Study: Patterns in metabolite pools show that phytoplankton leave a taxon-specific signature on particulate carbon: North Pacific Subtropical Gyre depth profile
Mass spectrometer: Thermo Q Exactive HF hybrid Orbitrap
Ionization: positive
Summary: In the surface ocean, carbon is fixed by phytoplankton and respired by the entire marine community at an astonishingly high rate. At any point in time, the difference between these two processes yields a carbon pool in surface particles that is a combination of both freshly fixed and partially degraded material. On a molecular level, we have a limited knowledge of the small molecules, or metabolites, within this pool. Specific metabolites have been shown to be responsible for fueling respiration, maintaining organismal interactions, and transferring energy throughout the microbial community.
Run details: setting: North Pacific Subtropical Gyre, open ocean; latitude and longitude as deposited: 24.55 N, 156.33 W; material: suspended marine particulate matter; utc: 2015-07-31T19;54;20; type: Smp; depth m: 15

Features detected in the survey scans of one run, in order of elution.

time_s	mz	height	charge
52	364.066	1.3e5	-
52	226.053	1.2e5	-
52	391.033	1.2e5	-
52	229.072	1.0e5	-
52	130.024	9.9e4	-
52	143.070	8.6e4	-
52	115.095	8.6e4	-
52	270.929	8.5e4	-
52	172.153	7.5e4	-
52	158.017	7.0e4	-
52	129.055	6.9e4	-
53	144.605	4.4e5	-
53	134.967	2.0e5	-
53	207.069	1.9e5	-
53	150.028	9.3e4	-
53	195.025	3.6e5	-
53	156.949	2.8e5	-
53	136.001	2.6e5	-
53	211.003	1.2e5	-
53	143.107	1.0e5	-
53	185.154	9.4e4	-
53	129.091	8.5e4	-
53	118.972	7.1e4	-
53	245.150	4.9e5	-
53	150.078	4.1e5	-
53	217.089	2.7e5	-
53	219.048	2.5e5	-
53	216.097	2.5e5	-
53	182.136	1.9e5	-
53	215.088	1.8e5	-
53	223.064	1.6e5	-
53	216.094	1.4e5	-
54	307.084	7.2e5	-
54	426.130	6.9e5	2
54	268.079	6.7e5	-
54	228.098	5.0e5	-
54	354.058	3.8e5	-
54	325.137	3.8e5	-
54	172.088	3.8e5	-
54	851.266	3.6e5	-
54	154.077	2.6e5	-
54	282.120	2.6e5	-
54	189.074	2.5e5	-
54	250.080	2.5e5	-
54	269.161	2.3e5	-
54	126.536	2.0e5	-
54	434.119	2.0e5	-
54	205.090	1.9e5	-
54	173.045	1.4e5	-
54	181.126	1.4e5	-
54	230.139	1.0e5	-
54	99.081	1.0e5	-
54	161.096	9.5e4	-
54	127.112	8.5e4	-
54	239.034	7.5e4	-
54	142.035	6.9e4	-
54	111.081	6.9e4	-
54	91.055	6.8e4	-
54	172.133	4.9e5	-
54	348.071	4.8e5	-
54	271.129	4.7e5	-
54	133.099	4.4e5	-
54	507.157	3.8e5	2
54	182.118	3.4e5	-
54	370.053	2.8e5	-
54	491.224	2.3e5	-
54	511.241	1.8e5	-
54	216.645	1.7e5	-
54	101.060	1.7e5	-
54	223.142	1.6e5	-
54	194.632	1.5e5	-
54	230.150	1.5e5	-
54	331.234	1.5e5	-
54	201.627	1.4e5	-
54	223.640	1.4e5	-
54	201.639	1.3e5	-
54	244.130	1.3e5	-
54	209.637	1.1e5	-
54	144.138	1.1e5	-
54	140.071	1.0e5	-
54	247.129	1.0e5	-
54	238.148	7.8e4	-
54	317.135	4.4e5	-
54	183.077	4.4e5	-
54	208.635	3.9e5	-
54	345.046	3.9e5	-
54	206.076	3.6e5	-
54	184.133	3.3e5	-
54	588.183	3.0e5	2
54	305.121	2.9e5	-
54	367.028	2.8e5	-
54	126.067	2.8e5	-
54	130.050	2.7e5	-
54	188.121	2.7e5	-
54	132.066	2.0e5	-
54	245.155	1.4e5	-
54	237.146	1.2e5	-
54	112.539	1.2e5	-
54	252.151	1.0e5	-
54	119.036	9.2e4	-
54	186.124	9.0e4	-
54	265.656	9.0e4	-
55	329.135	8.3e5	1
55	258.145	5.3e5	1
55	221.084	5.1e5	-
55	180.136	5.1e5	2
55	180.124	3.5e5	-
55	177.051	2.6e5	-
55	137.059	2.6e5	-
55	204.160	2.4e5	-
55	195.129	2.3e5	-
55	669.210	2.0e5	2
55	127.033	1.6e5	-
55	750.236	1.6e5	-
55	218.139	1.6e5	-
55	147.594	2.3e5	-
55	244.166	1.3e5	-
55	244.153	1.1e5	-
55	116.053	8.8e4	-
55	260.161	3.9e5	-
55	237.637	2.6e5	-
55	186.099	1.0e5	-
56	153.041	7.6e5	-
56	151.097	7.1e5	-
56	278.037	5.5e5	-
56	325.088	3.8e5	-
56	319.064	3.6e5	-
56	190.013	3.5e5	-
56	196.155	3.0e5	-
56	270.958	2.9e5	-
56	220.032	2.8e5	-
56	261.058	2.6e5	-
56	294.015	2.1e5	-
56	227.082	2.1e5	-
56	309.035	1.9e5	-
56	154.072	1.9e5	-
56	213.000	1.9e5	-
56	248.976	1.8e5	-
56	189.053	1.5e5	-
56	209.127	1.5e5	-
56	135.030	1.4e5	-
56	267.962	1.3e5	-
56	175.036	1.3e5	-
56	236.009	1.1e5	-
56	219.134	4.9e5	-
56	224.078	4.1e5	-
56	175.054	2.5e5	-
56	113.035	2.0e5	-
56	232.061	1.9e5	-
56	313.052	1.8e5	-
56	223.057	1.1e5	-
56	307.127	1.0e5	-
56	192.105	2.0e5	-
56	149.027	1.4e5	-
56	212.023	1.4e5	-
56	214.057	1.2e5	-
56	126.990	7.0e4	-
57	196.046	3.4e5	-
57	174.527	3.1e5	-
57	162.002	2.6e5	-
57	237.072	2.2e5	-
57	316.978	1.7e5	-
57	242.051	1.6e5	-
57	217.155	1.6e5	-
57	310.176	1.5e5	-
57	177.014	1.2e5	-
57	331.198	1.1e5	-
57	252.163	9.7e4	-
57	201.073	7.8e4	-
57	140.118	7.2e4	-
57	180.575	2.3e5	-
57	246.145	1.7e5	-
57	225.645	1.2e5	-
57	224.876	1.2e5	-
57	330.190	7.3e4	-
57	189.124	8.1e5	-
57	438.160	6.3e5	1
57	219.577	2.2e5	-
57	175.097	2.2e5	-
57	248.079	2.0e5	-
57	448.168	1.9e5	-
57	256.176	1.9e5	-
57	240.091	1.4e5	-
57	415.171	1.3e5	-
57	126.042	1.2e5	-
57	361.161	1.0e5	-
57	227.566	9.7e4	-
57	300.817	9.5e4	-
57	200.859	9.4e4	-
57	174.871	8.8e4	-
57	211.106	8.5e4	-
58	450.139	6.3e5	1
58	414.163	6.2e5	-
58	238.094	3.3e5	-
58	436.145	3.2e5	-
58	239.083	2.0e5	-
58	126.006	1.3e5	-
58	277.850	1.1e5	-
58	186.897	9.9e4	-
58	138.028	9.7e4	-
